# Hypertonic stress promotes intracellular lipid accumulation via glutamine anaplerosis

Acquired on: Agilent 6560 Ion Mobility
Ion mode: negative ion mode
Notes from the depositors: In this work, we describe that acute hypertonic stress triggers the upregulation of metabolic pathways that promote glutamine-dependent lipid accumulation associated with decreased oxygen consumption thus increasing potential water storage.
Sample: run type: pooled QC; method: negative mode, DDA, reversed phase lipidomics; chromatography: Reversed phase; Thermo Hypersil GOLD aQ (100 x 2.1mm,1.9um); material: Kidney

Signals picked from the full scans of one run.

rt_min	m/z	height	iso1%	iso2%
17.11	377.012	3.3e3	-	-
17.12	943.717	5.0e3	-	-
17.12	611.029	4.9e3	-	-
17.12	577.028	4.5e3	-	-
17.12	659.036	4.3e3	-	-
17.12	493.020	4.1e3	-	-
17.12	759.042	4.0e3	-	-
17.12	699.035	3.6e3	-	-
17.12	871.056	3.6e3	-	-
17.12	395.001	3.5e3	-	-
17.14	569.028	5.1e3	-	-
17.14	330.994	4.5e3	-	-
17.14	473.015	4.1e3	-	-
17.14	457.019	3.7e3	-	-
17.14	825.051	3.6e3	-	-
17.14	639.034	3.6e3	-	-
17.14	475.017	3.5e3	-	-
17.14	228.991	3.5e3	-	-
17.16	445.009	4.4e3	-	-
17.16	575.030	4.1e3	-	-
17.16	821.050	3.7e3	-	-
17.16	883.056	3.6e3	-	-
17.16	553.026	3.6e3	-	-
17.16	753.046	3.5e3	-	-
17.16	717.045	3.5e3	-	-
17.16	885.056	3.4e3	-	-
17.17	380.993	5.4e3	-	-
17.17	529.023	4.9e3	-	-
17.17	269.000	4.4e3	-	-
17.17	451.005	4.3e3	-	-
17.17	298.998	3.9e3	-	-
17.17	379.011	3.6e3	-	-
17.17	737.047	3.4e3	-	-
17.17	905.062	3.3e3	-	-
17.19	968.802	6.6e3	61	-
17.19	918.707	5.3e3	-	-
17.19	443.015	4.7e3	-	-
17.19	593.028	4.0e3	-	-
17.19	565.026	3.9e3	-	-
17.19	395.008	3.8e3	-	-
17.19	895.052	3.7e3	-	-
17.19	769.046	3.7e3	-	-
17.19	867.056	3.4e3	-	-
17.19	607.030	3.4e3	-	-
17.19	347.005	3.3e3	-	-
17.20	239.059	5.8e3	-	-
17.20	313.078	5.1e3	-	-
17.20	541.030	3.8e3	-	-
17.20	789.045	3.7e3	-	-
17.20	1393.913	3.6e3	-	-
17.20	967.062	3.5e3	-	-
17.20	523.020	3.4e3	-	-
17.20	165.040	3.4e3	-	-
17.22	887.721	7.6e3	56	-
17.22	843.852	7.4e3	-	-
17.22	254.987	4.4e3	-	-
17.22	357.005	4.4e3	-	-
17.22	274.997	3.9e3	-	-
17.22	563.019	3.8e3	-	-
17.22	417.015	3.7e3	-	-
17.22	561.023	3.7e3	-	-
17.22	653.036	3.7e3	-	-
17.22	713.042	3.6e3	-	-
17.22	313.005	3.6e3	-	-
17.22	605.033	3.5e3	-	-
17.22	875.054	3.4e3	-	-
17.23	1010.814	9.9e3	63	-
17.23	351.008	5.6e3	-	-
17.23	413.010	5.1e3	-	-
17.23	286.994	4.7e3	-	-
17.23	595.023	4.7e3	-	-
17.23	301.007	4.5e3	-	-
17.23	693.030	4.1e3	-	-
17.23	771.046	4.1e3	-	-
17.23	353.006	3.9e3	-	-
17.23	697.040	3.8e3	-	-
17.23	507.020	3.8e3	-	-
17.23	549.017	3.7e3	-	-
17.23	625.026	3.5e3	-	-
17.25	519.023	4.3e3	-	-
17.25	477.021	4.2e3	-	-
17.25	381.000	4.1e3	-	-
17.25	403.011	4.1e3	-	-
17.25	485.016	4.1e3	-	-
17.25	675.038	4.0e3	-	-
17.25	751.043	4.0e3	-	-
17.25	411.013	4.0e3	-	-
17.25	739.043	3.9e3	-	-
17.25	927.817	3.9e3	-	-
17.25	289.007	3.8e3	-	-
17.25	359.002	3.8e3	-	-
17.25	533.024	3.8e3	-	-
17.25	285.000	3.8e3	-	-
17.25	843.052	3.7e3	-	-
17.25	439.014	3.7e3	-	-
17.25	1394.915	3.7e3	-	-
17.26	1345.915	7.4e3	77	37
17.26	473.019	4.4e3	-	-
17.26	180.990	4.0e3	-	-
17.26	744.954	3.9e3	-	-
17.26	555.027	3.8e3	-	-
17.26	827.049	3.6e3	-	-
17.28	551.027	4.7e3	-	-
17.28	873.862	4.2e3	73	-
17.28	601.028	4.0e3	-	-
17.28	349.004	3.8e3	-	-
17.28	657.033	3.7e3	-	-
17.28	224.997	3.6e3	-	-
17.28	379.013	3.6e3	-	-
17.28	733.044	3.6e3	-	-
17.28	767.049	3.5e3	-	-
17.29	643.033	4.6e3	-	-
17.29	230.987	4.5e3	-	-
17.29	513.023	4.2e3	-	-
17.29	264.992	3.9e3	-	-
17.29	645.028	3.8e3	-	-
17.29	575.026	3.8e3	-	-
17.29	697.036	3.8e3	-	-
17.29	889.056	3.8e3	-	-
17.29	285.206	3.8e3	-	-
17.29	257.002	3.7e3	-	-
17.29	735.043	3.7e3	-	-
17.29	805.577	3.6e3	-	-
17.29	461.020	3.4e3	-	-
17.31	487.020	4.8e3	-	-
17.31	244.985	4.2e3	-	-
17.31	481.007	4.1e3	-	-
17.31	425.017	3.6e3	-	-
17.31	535.019	3.5e3	-	-
17.31	969.063	3.4e3	-	-
17.31	489.014	3.4e3	-	-
17.31	475.026	3.4e3	-	-
17.31	890.685	3.3e3	-	-
17.33	844.856	4.7e3	-	-
17.33	794.951	4.4e3	-	-
17.33	474.286	4.3e3	-	-
17.33	587.028	4.2e3	-	-
17.33	415.014	4.1e3	-	-
17.33	783.045	3.8e3	-	-
17.33	489.023	3.7e3	-	-
17.33	451.018	3.7e3	-	-
17.33	403.017	3.6e3	-	-
17.33	549.024	3.6e3	-	-
17.33	621.033	3.5e3	-	-
17.33	459.019	3.4e3	-	-
17.34	894.944	5.3e3	-	-
17.34	844.947	5.0e3	-	-
17.34	515.022	4.4e3	-	-
17.34	627.032	4.3e3	-	-
17.34	547.026	4.3e3	-	-
17.34	603.031	4.2e3	-	-
17.34	661.036	4.2e3	-	-
17.34	409.010	4.1e3	-	-
17.34	453.015	4.0e3	-	-
17.34	837.051	3.7e3	-	-
17.34	689.038	3.6e3	-	-
17.34	787.051	3.6e3	-	-
17.34	791.040	3.6e3	-	-
17.34	429.015	3.5e3	-	-
17.34	849.053	3.4e3	-	-
17.35	876.696	9.1e3	-	-
17.35	661.686	4.6e3	54	-
17.35	345.002	4.1e3	-	-
17.35	369.002	4.0e3	-	-
17.35	537.025	3.9e3	-	-
17.35	395.004	3.9e3	-	-
17.35	785.047	3.8e3	-	-
17.35	511.021	3.7e3	-	-
17.35	226.997	3.5e3	-	-
17.37	503.020	4.0e3	-	-
17.37	701.040	4.0e3	-	-
17.41	1025.823	7.1e3	55	-
17.41	1475.993	5.7e3	102	-
17.41	229.144	3.9e3	-	-
17.42	259.118	4.4e3	-	-
17.42	273.134	4.3e3	-	-
17.44	1411.965	4.1e3	79	-
17.44	743.044	3.8e3	-	-
17.45	851.052	3.6e3	-	-
17.47	336.997	4.3e3	-	-
17.47	417.013	3.8e3	-	-
17.49	313.079	6.3e3	-	-
17.49	165.040	5.7e3	-	-
17.49	849.678	5.6e3	-	-
17.49	1385.947	5.5e3	74	-
17.49	319.000	4.4e3	-	-
17.49	509.023	3.9e3	-	-
17.49	301.004	3.5e3	-	-
17.50	323.010	5.0e3	-	-
17.50	471.016	4.2e3	-	-
17.50	515.014	4.0e3	-	-
17.50	595.021	4.0e3	-	-
17.50	523.023	3.7e3	-	-
17.50	501.022	3.6e3	-	-
17.52	330.999	5.0e3	-	-
17.52	499.018	4.6e3	-	-
17.52	561.032	3.5e3	-	-
17.54	594.411	4.6e3	-	-
17.54	449.016	4.3e3	-	-
17.54	605.031	4.3e3	-	-
